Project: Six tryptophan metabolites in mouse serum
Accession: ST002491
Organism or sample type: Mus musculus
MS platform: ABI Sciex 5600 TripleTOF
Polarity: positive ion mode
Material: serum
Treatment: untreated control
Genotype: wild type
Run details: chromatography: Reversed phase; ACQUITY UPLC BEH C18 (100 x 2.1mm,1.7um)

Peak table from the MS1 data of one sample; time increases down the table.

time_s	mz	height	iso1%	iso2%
52	110.0080	7.3e3	-	-
64	203.0516	5.6e5	8	2
64	383.1136	2.9e5	17	3
64	104.1066	3.6e4	-	-
64	261.0103	1.5e4	-	-
64	494.8391	1.3e4	-	-
64	378.9222	1.1e4	-	-
64	175.1180	9.9e3	-	-
64	169.0569	7.6e3	-	-
64	198.8616	5.4e3	-	-
67	140.0674	1.5e4	-	-
67	325.1133	6.0e3	-	-
67	427.0926	5.0e3	-	-
67	97.0283	4.8e3	-	-
69	144.1009	2.3e4	-	-
74	217.0669	6.4e4	-	-
76	118.0856	5.1e4	6	-
76	72.0808	2.3e4	-	-
76	130.0854	5.1e3	-	-
79	204.1219	1.9e5	11	1
79	79.0209	1.0e5	-	-
79	158.1161	8.0e3	-	-
81	308.0836	8.4e4	-	-
81	215.0151	4.1e4	-	-
81	657.1157	1.2e4	-	-
81	267.0567	5.8e3	-	-
112	307.0815	2.8e5	35	-
112	613.1518	2.7e5	41	20
112	484.1117	3.4e4	-	-
112	635.1333	2.3e4	-	-
112	290.1327	2.2e4	17	-
112	308.5830	1.3e4	-	-
112	202.1790	1.2e4	-	-
112	385.1261	1.1e4	-	-
112	556.1325	1.0e4	-	-
112	278.5712	8.7e3	-	-
112	711.1194	6.9e3	-	-
112	130.0494	5.2e3	-	-
114	333.0841	1.1e5	17	9
114	182.0804	6.2e4	11	-
114	165.0538	2.7e4	10	-
114	136.0751	2.1e4	9	-
114	355.0659	1.1e4	19	-
114	267.0569	8.5e3	-	-
114	123.0435	5.6e3	-	-
114	171.1485	4.9e3	-	-
114	113.0342	4.5e3	-	-
117	248.1480	2.4e4	14	-
117	271.1382	1.6e4	15	-
117	101.0232	1.0e4	4	-
117	275.0056	7.9e3	-	-
117	141.0150	7.3e3	-	-
117	393.0303	6.3e3	-	-
117	290.9780	5.1e3	-	-
117	259.0279	5.1e3	-	-
119	267.1325	9.5e3	-	-
124	559.1452	5.7e3	28	-
124	322.1050	4.5e3	21	-
126	386.1092	7.7e3	19	-
126	137.0452	5.4e3	-	-
128	86.0963	2.3e4	7	-
128	291.0680	1.4e4	16	-
138	132.1013	7.1e4	7	1
145	160.0752	3.1e4	13	2
157	218.1375	1.7e4	14	2
169	294.1523	6.3e3	15	5
174	641.1461	1.3e4	34	14
176	262.1631	8.8e3	-	-
183	245.1476	6.5e3	-	-
185	247.1272	1.6e4	-	-
190	166.0847	1.7e5	12	-
190	120.0797	1.4e5	-	-
197	168.0620	4.4e3	-	-
200	87.0803	4.9e3	-	-
207	334.1304	7.6e3	-	-
216	368.0925	1.5e4	-	-
221	232.1528	7.2e4	15	-
228	367.1466	5.0e3	-	-
231	188.0691	3.5e5	-	-
231	205.0959	2.1e5	-	-
231	146.0591	1.1e4	-	-
254	54.0089	1.4e4	-	-
257	261.1422	3.2e4	15	-
259	227.0872	2.4e4	12	-
259	169.0847	7.2e3	-	-
259	151.0744	4.7e3	-	-
264	195.0611	8.2e3	-	-
288	316.2091	2.3e4	-	-
290	183.0618	6.5e3	-	-
297	246.1678	4.3e3	-	-
311	209.0770	1.7e4	-	-
316	227.0872	7.6e3	9	-
316	187.0949	4.8e3	10	-
330	771.7871	1.1e5	49	-
330	771.2844	6.1e4	-	-
330	811.2615	2.3e4	99	-
330	822.2513	2.2e4	81	-
330	782.2746	2.1e4	122	-
330	833.2432	1.3e4	84	-
330	830.2359	1.1e4	89	-
330	519.1098	7.1e3	-	-
330	838.2218	6.8e3	70	-
333	497.1276	8.2e3	-	-
335	209.0774	2.7e4	-	-
342	285.1284	1.2e4	-	-
345	820.8597	6.3e5	158	-
356	245.1340	8.0e3	-	-
361	241.1028	5.1e3	-	-
364	197.0770	1.2e4	-	-
364	157.0850	5.8e3	-	-
378	241.1032	1.0e4	-	-
378	201.1109	7.2e3	-	-
380	260.1837	1.9e4	-	-
387	241.1030	5.0e3	-	-
399	241.1032	4.5e4	14	-
399	201.1112	7.1e3	-	-
404	185.1136	6.4e3	-	-
440	211.0926	1.0e5	10	-
440	171.1005	7.1e4	11	-
440	399.1836	4.0e4	-	-
440	125.0953	3.9e4	-	-
440	431.1334	3.0e4	-	-
440	233.0747	1.3e4	17	-
440	189.1112	6.5e3	-	-
440	143.1057	6.3e3	-	-
440	153.0903	6.2e3	-	-
440	284.0553	4.6e3	17	109
444	313.1600	1.3e4	-	-
444	215.1267	1.2e4	14	-
449	185.1136	1.2e4	10	-
452	255.1188	1.8e4	-	-
461	977.4883	1.3e4	-	-
461	977.2378	1.2e4	86	-
461	976.9852	5.5e3	-	-
461	982.9842	4.7e3	-	-
461	982.7318	4.3e3	74	-
473	614.3419	6.1e4	68	-
478	331.2075	4.3e3	-	-
511	269.1341	2.8e4	14	-
513	225.1084	1.5e4	12	-
513	229.1417	1.3e4	13	-
513	185.1158	1.3e4	14	-
513	190.0847	9.4e3	-	-
513	139.1112	5.9e3	-	-
528	688.3762	1.4e4	-	-
535	530.8256	9.4e3	-	-
575	389.2474	5.0e3	-	-
577	213.1082	2.1e4	-	-
585	199.1314	1.7e4	13	-
585	239.1237	1.4e4	14	-
585	153.1263	4.5e3	-	-
589	211.1314	2.3e4	17	-
589	233.1131	1.6e4	14	-
596	213.1080	1.7e4	10	-
599	246.2409	2.3e4	17	-
604	211.1314	8.2e3	-	-
606	233.1130	5.3e3	16	-
606	425.1642	5.3e3	29	-
608	930.1634	9.9e3	72	-
608	930.7648	5.0e3	-	-
611	930.2631	1.4e4	-	-
611	930.3640	1.2e4	-	-
611	930.4653	9.8e3	-	-
611	930.5637	7.9e3	-	-
611	845.8779	7.3e3	-	-
611	845.6944	6.5e3	-	-
611	845.7845	6.4e3	-	-
611	845.9693	5.9e3	-	-
611	846.0582	5.6e3	-	-
618	266.1706	1.0e4	-	-
618	226.1788	9.4e3	12	-
618	244.1888	6.1e3	21	-
632	970.3567	4.5e4	-	-
632	970.2455	4.0e4	102	-
632	970.6921	3.5e4	-	-
632	971.0255	1.6e4	-	-
632	970.0221	1.1e4	-	-
632	873.5230	9.6e3	-	-
632	873.6249	9.1e3	-	-
632	873.4241	8.2e3	-	-
632	873.3188	5.8e3	78	-
634	970.1367	1.7e4	242	-
637	383.1637	4.3e3	-	-
639	948.3507	1.0e4	-	-
639	948.2386	9.8e3	-	-
639	948.1298	6.4e3	-	-
646	968.4632	2.3e4	-	-
646	968.5761	2.1e4	-	-
646	968.7985	1.5e4	-	-
646	968.9103	1.2e4	-	-
646	968.3513	1.2e4	152	-
646	971.1291	7.1e3	-	-
646	871.8217	6.4e3	-	-
646	971.2409	5.7e3	-	-
646	871.6200	5.6e3	-	-
646	969.1336	5.3e3	-	-
646	872.0213	5.2e3	-	-
661	277.1858	7.1e3	-	-
668	982.1321	7.3e3	-	-
668	982.3540	5.4e3	-	-
668	981.9090	4.6e3	136	-
699	397.1792	5.1e3	-	-
699	158.1528	5.0e3	13	-
706	228.1941	1.5e4	14	-
706	250.1759	1.5e4	18	-
727	411.1949	4.1e4	-	-
734	582.3691	4.6e3	33	-
737	309.1286	2.3e4	-	-
737	304.1729	7.7e3	18	-
739	353.1552	4.5e3	-	-
739	690.3973	4.4e3	-	-
741	652.4087	1.5e4	38	-
741	674.3934	1.0e4	30	-
741	666.3909	9.9e3	-	-
741	397.1796	7.9e3	-	-
741	353.1891	4.7e3	-	-
744	436.2496	5.9e3	26	-
744	441.2048	4.9e3	-	-
744	636.3806	4.7e3	-	-
746	650.3954	3.5e4	46	-
746	425.2107	3.4e4	-	-
746	403.2292	3.0e4	-	-
746	736.4597	5.6e3	-	-
748	594.3702	4.7e4	34	-
748	616.3516	1.1e4	34	-
748	672.3766	9.5e3	-	-
748	678.4236	8.6e3	-	-
748	680.4378	6.9e3	-	-
748	710.4102	5.1e3	33	-
748	732.4274	5.0e3	-	-
751	726.3918	1.0e4	36	-
751	705.4094	9.9e3	69	-
751	638.4284	5.8e3	30	-
751	746.4462	5.0e3	62	-
751	608.3494	4.5e3	-	-
751	728.4048	4.4e3	-	-
753	648.3803	1.9e4	45	-
753	724.3977	8.5e3	31	-
753	610.3652	8.0e3	-	-
753	764.4262	6.6e3	-	-
753	670.3627	5.5e3	36	-
753	758.4441	4.5e3	-	-
753	709.4043	4.5e3	-	-
756	642.3669	5.8e3	33	-
756	738.4177	4.9e3	-	-
758	620.3852	2.5e4	34	-
758	706.4500	1.6e4	-	-
758	691.4278	7.7e3	-	-
758	722.4269	7.7e3	-	-
758	734.4178	6.6e3	-	-
758	712.4069	5.4e3	43	-
758	862.4912	5.2e3	-	-
760	596.3500	3.1e4	33	8
760	652.3763	2.8e4	39	22
760	566.3378	1.7e4	36	-
760	618.3320	4.4e3	-	-
763	692.4085	2.4e4	38	-
763	760.4316	7.0e3	35	-
763	745.4384	6.6e3	-	-
763	802.4420	6.4e3	40	-
763	768.4315	4.9e3	-	-
763	858.4706	4.4e3	40	-
765	636.3818	1.1e5	33	-
765	658.3633	1.5e4	35	18
765	672.4129	1.2e4	40	-
765	329.0039	9.1e3	-	-
765	686.3928	5.3e3	-	-
765	707.4268	4.9e3	-	-
767	580.3555	1.8e5	33	8
767	650.4313	6.5e4	40	-
767	602.3368	2.0e4	40	10
767	746.4200	1.4e4	39	-
767	691.3947	1.1e4	-	-
767	680.4076	9.6e3	-	-
770	705.4433	2.3e4	-	-
770	744.4359	1.4e4	-	-
770	708.4008	1.3e4	-	-
770	653.4162	6.8e3	-	-
770	820.4536	4.6e3	-	-
772	734.4400	8.9e3	-	-
772	780.4301	6.3e3	-	-
772	786.4466	4.7e3	-	-
775	662.3964	2.9e4	37	-
775	648.3808	2.4e4	44	-
775	736.4657	1.9e4	50	-
775	740.4292	1.7e4	47	-
775	698.3932	1.5e4	31	-
775	758.4502	1.1e4	53	82
775	628.3507	9.2e3	32	-
775	684.3806	6.3e3	37	-
775	794.4426	5.7e3	-	-
777	676.4113	8.3e4	40	-
777	606.3703	6.8e4	32	-
777	718.4553	4.9e4	43	-
777	722.4178	1.3e4	32	56
777	350.2507	1.1e4	33	-
777	679.4254	1.0e4	-	-
777	752.4206	8.4e3	-	-
777	716.4052	7.5e3	-	-
777	804.4603	6.2e3	-	-
777	700.4042	4.7e3	-	-
777	682.4101	4.4e3	-	-
779	632.3851	1.7e4	32	-
779	638.4275	1.5e4	27	-
779	762.4376	9.6e3	40	-
779	731.4256	8.8e3	-	-
779	918.5201	6.4e3	50	-
779	862.5235	5.0e3	45	-
779	693.4410	4.7e3	-	-
779	681.4415	4.5e3	-	-
782	596.3499	2.4e4	29	-
782	652.3762	2.1e4	26	-
782	666.4234	1.6e4	36	-
782	566.3307	1.2e4	31	-
782	860.5088	9.6e3	-	-
782	900.5114	8.6e3	-	-
784	706.4549	5.8e4	44	-
784	728.4350	1.1e4	34	-
784	848.5333	8.6e3	-	-
784	736.4308	7.6e3	-	-
784	790.4454	4.6e3	-	-
784	696.4292	4.5e3	-	-
786	415.2080	1.3e5	25	-
786	637.3872	3.4e4	54	-
786	437.1898	2.8e4	-	-
786	744.4563	2.4e4	-	-
786	610.3640	1.8e4	30	-
786	624.3792	1.6e4	33	-
786	748.4299	1.1e4	-	-
786	658.3591	1.0e4	-	-
786	766.4432	9.0e3	43	-
786	646.3982	8.5e3	31	-
786	688.4076	7.1e3	-	-
786	916.5073	6.6e3	-	-
786	898.4947	5.3e3	41	-
786	721.4380	5.0e3	-	-
786	842.4737	4.5e3	-	-
789	580.3546	1.2e5	34	8
789	680.4113	1.4e4	41	-
789	602.3362	1.2e4	29	-
789	844.5048	1.2e4	-	-
789	772.4645	1.0e4	33	-
789	860.5145	8.7e3	49	86
789	774.4478	7.6e3	41	63
789	708.4422	7.2e3	-	-
789	667.3953	5.9e3	-	-
789	847.5340	5.1e3	-	-
789	887.5346	4.5e3	-	-
791	664.4105	4.0e4	37	-
791	716.4411	3.7e4	40	-
791	830.5163	1.2e4	-	-
791	738.4250	7.6e3	41	-
791	764.4487	7.4e3	-	-
791	792.5314	6.2e3	51	-
791	658.3952	5.3e3	-	-
791	754.4316	5.2e3	-	-
794	608.3850	7.7e4	38	19
794	704.4380	5.7e4	-	-
794	726.4152	1.5e4	43	-
794	734.4469	1.1e4	31	-
794	826.4955	9.5e3	-	-
794	630.3661	7.0e3	35	-
794	598.3653	6.8e3	-	-
794	842.5051	5.9e3	43	-
796	606.3696	3.3e4	35	-
796	672.4121	2.1e4	35	-
796	804.5309	1.6e4	67	-
796	694.4209	1.4e4	49	-
796	770.4500	1.2e4	41	-
796	845.5202	6.6e3	-	-
796	792.4499	4.4e3	-	-
798	594.3699	8.4e4	34	-
798	676.4124	6.6e4	35	-
798	678.4263	5.8e4	37	-
798	651.4322	5.8e4	-	-
798	732.4382	2.0e4	45	-
798	662.4277	1.9e4	-	-
798	720.4390	1.4e4	-	-
798	730.4482	1.2e4	33	-
798	698.3961	9.7e3	-	-
798	750.4439	9.3e3	-	-
798	700.4110	8.3e3	26	-
798	616.3500	7.1e3	-	-
798	649.3814	6.9e3	-	-
798	705.4081	6.7e3	-	-
798	820.5217	4.7e3	55	-
801	634.3997	2.8e4	40	-
801	784.4642	1.3e4	44	-
801	706.4216	1.2e4	-	-
801	702.4242	9.2e3	39	-
801	780.4273	5.9e3	-	-
801	831.5442	5.8e3	-	-
801	722.4199	4.8e3	51	-
801	806.4640	4.4e3	-	-
803	718.4544	5.1e4	40	-
803	809.5723	1.3e4	-	-
803	632.3847	9.5e3	-	-
803	886.5289	8.6e3	-	-
803	888.5386	8.2e3	-	-
803	854.5375	7.6e3	-	-
